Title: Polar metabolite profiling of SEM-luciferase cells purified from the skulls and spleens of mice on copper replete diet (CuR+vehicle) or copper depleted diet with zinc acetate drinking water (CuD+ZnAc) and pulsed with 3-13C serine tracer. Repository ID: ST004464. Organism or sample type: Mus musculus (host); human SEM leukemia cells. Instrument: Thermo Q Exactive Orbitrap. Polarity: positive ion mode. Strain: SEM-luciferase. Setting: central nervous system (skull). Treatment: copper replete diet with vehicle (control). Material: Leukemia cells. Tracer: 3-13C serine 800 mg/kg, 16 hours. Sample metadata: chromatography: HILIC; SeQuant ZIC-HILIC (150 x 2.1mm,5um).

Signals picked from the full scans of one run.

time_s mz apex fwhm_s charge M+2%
827 130.086 1.3e7 20 1 -
827 137.103 1.9e6 20 - -
829 155.126 3.7e6 20 - -
831 188.175 6.6e6 64 1 -
854 102.127 4.5e6 33 - -
855 176.115 1.6e6 28 - -
856 175.118 1.1e8 29 1 -
864 185.126 1.8e7 27 - -
875 102.127 4.0e6 15 - -
887 189.134 3.2e6 27 - -
929 74.096 5.4e6 67 - -
958 74.096 5.8e6 58 - -
963 338.327 1.8e6 87 1 -
998 74.096 4.5e6 17 - -
1036 128.953 2.7e6 23 - -
